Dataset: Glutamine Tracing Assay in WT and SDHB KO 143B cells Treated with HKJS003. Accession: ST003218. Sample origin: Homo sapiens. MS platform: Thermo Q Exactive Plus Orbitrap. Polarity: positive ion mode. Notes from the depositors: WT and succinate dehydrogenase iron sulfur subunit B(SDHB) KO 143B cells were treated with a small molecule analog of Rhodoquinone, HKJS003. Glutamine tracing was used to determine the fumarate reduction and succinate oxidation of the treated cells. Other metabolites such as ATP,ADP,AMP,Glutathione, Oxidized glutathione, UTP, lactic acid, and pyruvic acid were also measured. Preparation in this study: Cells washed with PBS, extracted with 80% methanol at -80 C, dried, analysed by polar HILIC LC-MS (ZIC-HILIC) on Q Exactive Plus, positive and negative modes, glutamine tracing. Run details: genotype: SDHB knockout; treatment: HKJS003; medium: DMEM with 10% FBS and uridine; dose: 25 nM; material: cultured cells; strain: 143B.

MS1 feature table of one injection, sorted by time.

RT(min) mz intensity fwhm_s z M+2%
9.28 340.028 9.2e4 20 - -
9.28 261.078 7.8e4 7 - -
9.28 112.051 6.8e4 17 - -
9.28 132.056 5.2e4 76 - -
9.28 186.112 4.9e4 19 - -
9.30 652.053 1.2e5 9 - -
9.30 191.067 7.8e4 16 - -
9.30 284.127 5.7e4 7 - -
9.30 141.051 5.3e4 24 - -
9.30 265.080 4.3e4 17 - -
9.32 289.144 1.8e5 20 - -
9.32 288.147 1.8e5 13 - -
9.32 376.053 9.6e4 12 - -
9.32 283.130 8.2e4 12 - -
9.32 235.093 7.1e4 23 - -
9.32 214.969 6.5e4 10 - -
9.32 235.111 6.1e4 10 - -
9.32 312.105 5.2e4 12 - -
9.32 97.992 4.3e4 24 - -
9.32 270.136 4.0e4 6 - -
9.32 183.169 3.9e4 13 - -
9.35 83.061 5.1e5 9 - -
9.35 231.098 3.9e5 14 1 -
9.35 241.031 2.5e5 13 - -
9.35 262.103 9.8e4 26 - -
9.35 257.153 5.4e4 13 - -
9.35 237.112 5.2e4 13 - -
9.35 236.108 4.9e4 12 - -
9.35 236.114 4.1e4 7 - -
9.35 246.080 3.7e4 16 - -
9.37 96.081 4.6e5 17 - -
9.37 196.010 1.3e5 10 - -
9.37 264.146 8.9e4 9 - -
9.37 278.136 8.8e4 12 - -
9.37 213.124 5.5e4 14 - -
9.37 154.098 3.3e4 14 - -
9.37 165.102 3.3e4 16 - -
9.40 280.150 4.0e5 12 - -
9.40 259.129 2.1e5 12 - -
9.40 283.153 2.1e5 12 - -
